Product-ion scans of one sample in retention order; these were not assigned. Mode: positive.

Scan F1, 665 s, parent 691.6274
MZ	Height
97.102	2
121.101	2
148.117	2
161.133	5
195.038	5
243.215	3
244.214	2
257.237	4
260.239	8
274.262	2
369.352	95
370.354	100
374.870	5
497.293	3
674.578	2
674.602	3
691.619	42

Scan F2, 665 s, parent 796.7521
MZ	Height
184.072	6
211.204	2
328.271	1
369.355	3
495.452	1
509.470	1
523.472	87
537.491	2
537.505	2
537.516	1
551.503	39
579.534	1
579.553	1
796.740	100

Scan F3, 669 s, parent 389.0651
MZ	Height
116.968	22
134.979	4
152.989	2
195.036	100
329.007	2
371.055	20
389.067	6

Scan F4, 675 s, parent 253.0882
MZ	Height
59.063	48
88.936	3
92.933	1
114.954	3
116.968	73
134.978	5
152.988	2
195.036	100
253.090	14

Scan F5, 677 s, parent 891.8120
MZ	Height
59.063	4
575.508	1
576.506	1
578.514	1
589.519	1
589.550	1
590.558	3
591.539	1
591.569	5
592.568	15
593.567	1
593.589	3
594.595	10
603.548	1
604.534	4
605.544	1
606.560	1
617.583	3
618.598	10
620.601	1
645.607	1
646.619	3
674.650	1
874.813	1
874.848	3
888.939	1
891.823	100

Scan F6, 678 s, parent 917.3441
MZ	Height
611.885	3
612.885	55
613.891	30
614.896	2
617.597	1
619.604	1
645.617	1
917.348	100

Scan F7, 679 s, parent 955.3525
MZ	Height
59.064	8
184.078	1
657.596	2
760.550	2
760.587	4
761.575	10
761.595	5
872.744	4
872.791	9
895.125	1
955.361	100

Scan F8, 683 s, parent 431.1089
MZ	Height
116.969	12
134.979	2
195.037	63
237.084	100
431.112	11

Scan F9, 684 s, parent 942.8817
MZ	Height
59.063	1
261.228	1
265.250	1
339.288	1
369.345	1
369.360	1
411.049	1
430.377	1
573.496	1
575.498	3
575.520	1
577.520	3
593.587	2
597.486	1
599.509	6
601.518	4
603.538	9
619.610	2
627.519	1
641.575	1
641.606	1
643.602	18
645.618	37
647.487	1
647.602	1
647.634	11
657.579	1
669.615	11
671.613	1
671.637	6
857.775	2
882.597	1
925.800	1
925.857	15
939.805	1
942.874	100

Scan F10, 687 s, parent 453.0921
MZ	Height
217.016	33
217.101	6
259.065	100
259.088	3
277.069	2
453.094	49

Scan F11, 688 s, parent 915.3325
MZ	Height
579.521	1
609.869	4
610.871	27
611.881	24
612.883	15
613.895	4
613.923	1
614.886	1
614.910	1
912.361	1
915.326	100

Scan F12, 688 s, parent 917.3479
MZ	Height
611.880	4
612.884	57
613.890	29
614.895	2
917.348	100

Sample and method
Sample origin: Homo sapiens
Treatment: before aromatase inhibitor therapy
Time: baseline
Material: serum
Method: positive mode
Clinical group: no significant arthralgia, stayed on therapy
Data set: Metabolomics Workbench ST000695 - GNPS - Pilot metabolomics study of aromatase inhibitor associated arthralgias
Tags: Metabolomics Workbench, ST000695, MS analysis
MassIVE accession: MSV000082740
